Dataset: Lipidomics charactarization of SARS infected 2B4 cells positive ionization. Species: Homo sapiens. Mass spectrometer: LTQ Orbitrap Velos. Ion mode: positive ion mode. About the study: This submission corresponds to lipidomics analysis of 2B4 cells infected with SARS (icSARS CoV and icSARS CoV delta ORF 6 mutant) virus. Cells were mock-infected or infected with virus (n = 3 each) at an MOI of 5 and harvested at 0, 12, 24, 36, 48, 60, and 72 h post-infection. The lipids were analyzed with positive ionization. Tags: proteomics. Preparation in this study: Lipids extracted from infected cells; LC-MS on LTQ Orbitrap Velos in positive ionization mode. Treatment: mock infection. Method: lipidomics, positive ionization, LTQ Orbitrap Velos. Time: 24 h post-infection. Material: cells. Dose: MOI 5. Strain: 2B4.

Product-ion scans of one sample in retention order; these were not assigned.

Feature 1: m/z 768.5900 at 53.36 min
- 184.0078 | 19
- 377.2761 | 6
- 378.2498 | 3
- 392.2795 | 17
- 406.2952 | 4
- 627.5485 | 100
- 628.2205 | 5
- 709.5402 | 9
- 725.5222 | 4
- 750.6288 | 4

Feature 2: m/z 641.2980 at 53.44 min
- 249.2396 | 3
- 267.2196 | 37
- 283.2573 | 3
- 292.2477 | 2
- 336.3892 | 2
- 339.9881 | 14
- 341.2325 | 3
- 355.3513 | 4
- 584.5084 | 5
- 585.4611 | 21
- 622.6745 | 54
- 624.0247 | 100
- 624.8671 | 3

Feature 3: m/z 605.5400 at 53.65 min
- 135.0340 | 7
- 137.0191 | 4
- 149.0963 | 6
- 151.0576 | 6
- 153.0894 | 3
- 163.1122 | 3
- 165.0956 | 6
- 177.1074 | 3
- 179.1995 | 2
- 247.1815 | 19
- 248.1551 | 3
- 249.1937 | 6
- 264.1945 | 3
- 265.1998 | 100
- 266.1803 | 20
- 267.2122 | 39
- 321.2491 | 23
- 322.2822 | 4
- 323.3181 | 5
- 339.2274 | 3
- 340.3657 | 7
- 341.2426 | 7
- 530.5764 | 5
- 531.5227 | 22
- 549.4835 | 14
- 586.6779 | 2
- 587.5820 | 11
- 588.6315 | 2

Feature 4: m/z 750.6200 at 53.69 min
- 124.9986 | 4
- 184.0717 | 100
- 185.0753 | 24
- 186.0760 | 10

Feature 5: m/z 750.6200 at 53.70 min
- 184.0171 | 100
- 185.0069 | 29
- 186.0209 | 11
- 359.2305 | 3
- 361.2560 | 6
- 364.2409 | 32
- 387.2698 | 13
- 390.2480 | 24
- 392.3283 | 9
- 609.5723 | 4
- 732.5695 | 11

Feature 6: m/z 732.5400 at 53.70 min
- 184.0593 | 80
- 339.2732 | 9
- 340.2883 | 14
- 341.2841 | 8
- 364.3156 | 3
- 365.2818 | 4
- 392.3045 | 34
- 393.3083 | 58
- 394.3136 | 37
- 591.6050 | 100
- 714.6232 | 19

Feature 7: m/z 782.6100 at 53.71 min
- 95.0850 | 2
- 121.1004 | 2
- 146.9808 | 6
- 184.0721 | 100
- 252.2668 | 11
- 264.2669 | 61
- 282.2774 | 5
- 337.2711 | 3
- 361.2710 | 3
- 362.2745 | 5
- 363.2774 | 3
- 393.3329 | 4
- 421.3238 | 3
- 577.5149 | 3
- 599.4974 | 4
- 602.5829 | 7
- 604.5988 | 3

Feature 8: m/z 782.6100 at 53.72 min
- 184.0108 | 17
- 264.2342 | 4
- 361.2706 | 5
- 362.2817 | 9
- 363.2846 | 4
- 390.2861 | 10
- 392.3079 | 3
- 393.3341 | 7
- 394.3048 | 2
- 420.3416 | 27
- 421.3410 | 42
- 422.3454 | 23
- 446.3619 | 7
- 590.6346 | 5
- 599.5812 | 4
- 602.6246 | 100
- 603.2442 | 5
- 604.6527 | 11
- 620.6319 | 45
- 641.6473 | 25
- 723.5139 | 28
- 763.6448 | 3
- 764.6514 | 15

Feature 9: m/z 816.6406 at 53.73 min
- 184.0440 | 100
- 185.0069 | 13
- 186.0351 | 9
- 631.6862 | 12
- 757.5555 | 5
- 797.8790 | 3
- 798.8055 | 12

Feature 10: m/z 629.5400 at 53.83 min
- 173.0993 | 3
- 175.1147 | 3
- 187.1625 | 2
- 189.1011 | 3
- 201.1205 | 7
- 203.1328 | 5
- 215.1642 | 10
- 229.1546 | 4
- 264.2993 | 6
- 267.2162 | 4
- 269.2079 | 3
- 271.2136 | 7
- 281.2265 | 2
- 287.2165 | 4
- 289.2102 | 5
- 295.2287 | 18
- 297.2096 | 3
- 313.2419 | 55
- 315.2692 | 3
- 331.2617 | 5
- 341.3145 | 64
- 342.3081 | 34
- 343.2917 | 20
- 345.2870 | 15
- 369.3193 | 7
- 377.2860 | 3
- 387.2930 | 73
- 389.3203 | 87
- 533.4879 | 3
- 537.5636 | 6
- 555.6349 | 3
- 573.5067 | 6
- 583.5504 | 3
- 610.6835 | 4
- 611.5972 | 100
- 612.5996 | 13

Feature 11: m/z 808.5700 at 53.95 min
- 184.0164 | 74
- 184.9435 | 3
- 387.2612 | 16
- 388.2840 | 27
- 389.2937 | 17
- 390.2953 | 4
- 392.2937 | 2
- 393.2986 | 2
- 419.3787 | 3
- 420.3392 | 54
- 421.3260 | 82
- 422.3281 | 43
- 446.3477 | 6
- 447.3453 | 8
- 448.3304 | 5
- 616.6497 | 7
- 625.5732 | 8
- 628.6545 | 100
- 630.6536 | 10
- 639.6694 | 2
- 646.6674 | 42
- 666.7035 | 4
- 667.6439 | 58
- 748.6705 | 3
- 749.5786 | 39
- 789.6248 | 6
- 790.6589 | 25

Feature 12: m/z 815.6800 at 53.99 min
- 184.0215 | 100
- 185.0058 | 25
- 186.0037 | 7
- 630.6062 | 6
- 796.7665 | 8
- 797.7401 | 23

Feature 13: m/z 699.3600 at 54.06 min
- 280.2468 | 2
- 305.3598 | 11
- 306.2748 | 4
- 307.3188 | 4
- 323.2977 | 64
- 325.3731 | 39
- 340.0155 | 8
- 341.0569 | 9
- 342.0285 | 15
- 364.3914 | 3
- 518.7126 | 2
- 519.5141 | 6
- 537.6172 | 3
- 569.5209 | 2
- 601.6635 | 2
- 625.5243 | 21
- 643.4733 | 24
- 681.5602 | 66
- 682.3693 | 100

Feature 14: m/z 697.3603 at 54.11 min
- 305.2777 | 18
- 323.2861 | 100
- 339.9754 | 25
- 641.4805 | 9
- 679.1699 | 6
- 680.2990 | 84

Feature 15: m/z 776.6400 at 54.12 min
- 184.0311 | 100
- 185.0363 | 27
- 186.0363 | 9
- 385.2947 | 22
- 387.3076 | 4
- 390.3567 | 10
- 392.2949 | 57
- 392.9836 | 3
- 577.5737 | 2
- 591.5786 | 6
- 635.6224 | 6
- 652.6937 | 11
- 733.6443 | 3
- 758.6016 | 11

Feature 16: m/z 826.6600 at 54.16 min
- 183.9900 | 100
- 184.9502 | 10
- 185.9870 | 2
- 627.5501 | 51
- 685.6288 | 8
- 767.4977 | 4
- 783.6232 | 2
- 808.6688 | 4

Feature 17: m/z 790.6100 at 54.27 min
- 184.0128 | 40
- 184.9825 | 9
- 186.0237 | 4
- 605.5921 | 100
- 649.5739 | 12
- 731.5482 | 3
- 747.5013 | 3

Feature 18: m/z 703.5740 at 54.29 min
- 184.0105 | 100
- 339.3236 | 6
- 340.2648 | 8
- 364.2208 | 29
- 365.2415 | 26
- 685.5977 | 25

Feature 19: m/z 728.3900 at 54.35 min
- 333.3354 | 7
- 334.3384 | 22
- 335.3758 | 5
- 336.3707 | 5
- 337.2631 | 6
- 339.2937 | 8
- 339.9919 | 5
- 341.0247 | 4
- 342.0021 | 15
- 342.9846 | 4
- 351.3422 | 27
- 352.3461 | 79
- 353.3467 | 19
- 354.3405 | 20
- 364.2523 | 5
- 365.3290 | 3
- 390.2775 | 36
- 392.2965 | 28
- 668.5376 | 12
- 669.4993 | 12
- 685.5693 | 6
- 709.7393 | 4
- 711.2281 | 100
- 711.9177 | 3

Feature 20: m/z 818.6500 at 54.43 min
- 184.0242 | 100
- 184.9966 | 22
- 186.0297 | 6
- 385.2749 | 3
- 434.3363 | 12
- 633.6309 | 29
- 677.5988 | 8
- 703.4991 | 2
- 759.5949 | 13
- 775.5838 | 4
- 800.7364 | 5

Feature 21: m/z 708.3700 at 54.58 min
- 173.1174 | 2
- 184.0133 | 100
- 185.0105 | 33
- 186.0198 | 16
- 187.0132 | 2
- 239.1968 | 2
- 266.2542 | 3
- 267.2989 | 2
- 351.3063 | 4
- 397.3918 | 8
- 398.4141 | 4
- 565.6320 | 7
- 566.7606 | 6
- 567.6206 | 38
- 584.5674 | 3
- 652.5863 | 6
- 690.5235 | 14
- 691.5214 | 4

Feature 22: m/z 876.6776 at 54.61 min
- 184.0060 | 100
- 184.8266 | 2
- 577.5914 | 3
- 592.5046 | 3
- 691.7133 | 8
- 734.9344 | 2
- 735.6891 | 56
- 744.6786 | 3
- 745.7039 | 14
- 759.6321 | 5
- 794.7537 | 3
- 817.6714 | 3
- 858.5399 | 3
- 859.7397 | 3

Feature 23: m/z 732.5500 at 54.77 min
- 184.0190 | 100
- 340.2678 | 3
- 392.2895 | 7
- 393.2716 | 12
- 394.2874 | 7
- 591.5803 | 30
- 714.6111 | 4

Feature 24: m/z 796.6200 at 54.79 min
- 184.0007 | 79
- 184.9670 | 3
- 613.5639 | 4
- 616.6342 | 4
- 641.6351 | 2
- 655.5839 | 100
- 736.6519 | 6
- 737.5811 | 79
- 738.6237 | 4
- 753.5571 | 21
- 778.7441 | 2
- 779.6021 | 4

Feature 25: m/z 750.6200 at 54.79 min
- 184.0719 | 100
- 185.0755 | 25
- 186.0762 | 10
- 626.5787 | 3

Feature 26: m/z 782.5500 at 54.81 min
- 184.0072 | 56
- 363.2480 | 6
- 364.2281 | 4
- 390.2752 | 8
- 391.2963 | 25
- 392.2771 | 69
- 393.2781 | 9
- 394.3349 | 4
- 419.3253 | 2
- 420.3106 | 21
- 421.2992 | 11
- 422.3013 | 7
- 446.3248 | 4
- 599.5413 | 17
- 602.5895 | 18
- 620.6178 | 8
- 627.5699 | 4
- 641.6000 | 80
- 722.8013 | 4
- 723.5239 | 100
- 724.4688 | 2
- 764.6212 | 18

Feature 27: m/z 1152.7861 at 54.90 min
- 648.6577 | 26
- 666.8080 | 7
- 810.7560 | 5
- 972.9008 | 13
- 990.8561 | 7
- 1016.6714 | 2
- 1134.8528 | 100
- 1135.9033 | 3

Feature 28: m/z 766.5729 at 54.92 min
- 183.9998 | 48
- 264.2246 | 38
- 361.2640 | 3
- 378.2575 | 6
- 389.3527 | 3
- 406.2941 | 12
- 526.3492 | 5
- 574.6176 | 2
- 586.6202 | 70
- 587.2667 | 3
- 588.6450 | 10
- 604.6401 | 19
- 625.5535 | 100
- 707.5255 | 13
- 723.5688 | 8
- 748.5526 | 4
- 749.5634 | 3

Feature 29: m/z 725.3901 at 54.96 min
- 333.3275 | 25
- 340.0172 | 20
- 351.3448 | 100
- 708.3046 | 64

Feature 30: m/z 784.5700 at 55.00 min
- 184.0208 | 100
- 184.9732 | 7
- 364.3371 | 2
- 391.3063 | 2
- 392.2987 | 13
- 393.2849 | 15
- 394.2482 | 6
- 420.3137 | 5
- 421.3220 | 10
- 422.3190 | 5
- 600.5438 | 5
- 601.6019 | 4
- 603.6464 | 5
- 604.7260 | 4
- 621.7310 | 2
- 622.6409 | 4
- 642.7188 | 3
- 643.6324 | 29
- 723.5049 | 3
- 724.5520 | 31
- 725.5322 | 29
- 766.6952 | 12

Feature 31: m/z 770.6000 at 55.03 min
- 184.0383 | 93
- 185.0294 | 5
- 364.2445 | 5
- 378.2646 | 3
- 390.3519 | 4
- 404.3030 | 2
- 407.4262 | 3
- 432.3551 | 10
- 446.3762 | 4
- 460.3725 | 2
- 504.3652 | 3
- 587.6321 | 2
- 627.6909 | 5
- 628.6071 | 7
- 629.5939 | 100
- 630.2386 | 4
- 710.5991 | 7
- 711.5933 | 51
- 727.5429 | 6
- 752.6127 | 6
- 753.6290 | 3

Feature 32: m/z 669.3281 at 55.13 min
- 277.2611 | 5
- 283.2209 | 6
- 295.2764 | 60
- 311.3692 | 5
- 340.0024 | 21
- 544.5513 | 3
- 545.5176 | 5
- 557.4873 | 4
- 612.5175 | 10
- 613.4902 | 62
- 650.7158 | 32
- 652.1228 | 100

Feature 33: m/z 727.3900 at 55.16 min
- 333.2930 | 22
- 334.3297 | 8
- 340.0056 | 6
- 341.0833 | 6
- 341.9528 | 12
- 351.3383 | 81
- 353.4015 | 47
- 363.3265 | 3
- 364.3110 | 9
- 365.2233 | 7
- 586.6121 | 4
- 667.7309 | 3
- 668.6523 | 14
- 708.8524 | 6
- 710.3312 | 100
- 711.2408 | 2

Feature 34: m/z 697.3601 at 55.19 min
- 305.2795 | 16
- 323.2985 | 100
- 340.0035 | 23
- 573.5851 | 2
- 641.5201 | 9
- 678.9108 | 6
- 680.2489 | 93

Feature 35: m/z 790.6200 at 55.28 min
- 183.9938 | 100
- 184.9647 | 12
- 185.9985 | 3
- 605.5453 | 97
- 606.2261 | 5
- 649.5354 | 13
- 731.4944 | 3
- 747.5601 | 3

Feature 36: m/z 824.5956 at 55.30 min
- 95.0848 | 3
- 119.0847 | 2
- 133.1001 | 2
- 184.0719 | 100
- 203.1777 | 3
- 397.3643 | 20
- 683.5915 | 11

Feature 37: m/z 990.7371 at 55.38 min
- 240.1421 | 11
- 305.3347 | 11
- 363.1613 | 16
- 472.2723 | 9
- 606.5647 | 13
- 627.5802 | 14
- 648.4988 | 13
- 677.7684 | 9
- 681.7053 | 9
- 691.6646 | 12
- 727.5758 | 13
- 764.8561 | 11
- 770.6995 | 17
- 772.4963 | 13
- 773.7914 | 17
- 804.6325 | 13
- 808.8903 | 11
- 826.7827 | 12
- 828.7390 | 15
- 838.6715 | 9
- 842.9028 | 14
- 854.6702 | 43
- 872.5527 | 14
- 883.6255 | 20
- 896.4924 | 11
- 897.2500 | 13
- 905.5914 | 37
- 908.4841 | 39
- 932.0036 | 12
- 932.6282 | 43
- 945.8018 | 12
- 954.8359 | 11
- 956.0750 | 14
- 969.3139 | 14
- 972.9496 | 100
- 973.8022 | 16

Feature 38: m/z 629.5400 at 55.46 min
- 145.0558 | 2
- 159.0317 | 3
- 163.0882 | 3
- 173.0517 | 2
- 175.0984 | 3
- 187.0948 | 3
- 189.1208 | 3
- 201.1868 | 3
- 203.1060 | 4
- 215.1583 | 3
- 243.1336 | 3
- 261.2423 | 2
- 262.2106 | 6
- 263.2261 | 3
- 264.2068 | 24
- 265.2889 | 6
- 267.2263 | 6
- 269.2037 | 3
- 271.1724 | 18
- 285.1797 | 2
- 289.2234 | 17
- 313.2416 | 2
- 327.1974 | 5
- 341.2747 | 100
- 342.2794 | 42
- 343.3029 | 24
- 345.2527 | 46
- 346.2480 | 2
- 361.3221 | 5
- 537.5790 | 5
- 555.5281 | 10
- 573.5173 | 11
- 599.7228 | 2
- 610.6464 | 12
- 611.6089 | 38
- 612.5731 | 11

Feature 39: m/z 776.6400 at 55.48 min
- 184.0360 | 67
- 185.0339 | 16
- 186.0122 | 6
- 385.2885 | 36
- 387.2982 | 7
- 390.2902 | 20
- 391.4105 | 2
- 392.2878 | 100
- 393.0363 | 4
- 577.5513 | 5
- 591.6041 | 21
- 633.7040 | 3
- 634.6721 | 4
- 635.6277 | 47
- 652.6646 | 7
- 733.5520 | 6
- 758.6183 | 19
- 776.6359 | 4

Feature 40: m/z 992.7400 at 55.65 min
- 297.3165 | 14
- 335.7839 | 10
- 345.0178 | 10
- 346.8552 | 13
- 385.4086 | 11
- 386.3042 | 9
- 390.4144 | 9
- 432.2798 | 8
- 529.4587 | 8
- 617.3588 | 13
- 653.7925 | 12
- 664.1707 | 15
- 668.7623 | 26
- 682.7742 | 21
- 715.6328 | 13
- 732.4916 | 8
- 755.6338 | 11
- 766.6745 | 8
- 809.5911 | 12
- 838.7917 | 7
- 846.9902 | 14
- 856.6625 | 100
- 886.7932 | 19
- 892.3391 | 12
- 907.7239 | 14
- 908.7381 | 8
- 910.8102 | 14
- 913.8919 | 9
- 923.2406 | 15
- 927.7257 | 8
- 932.6700 | 16
- 933.8005 | 22
- 934.8610 | 13
- 960.0349 | 12
- 974.8478 | 49
- 975.6683 | 68
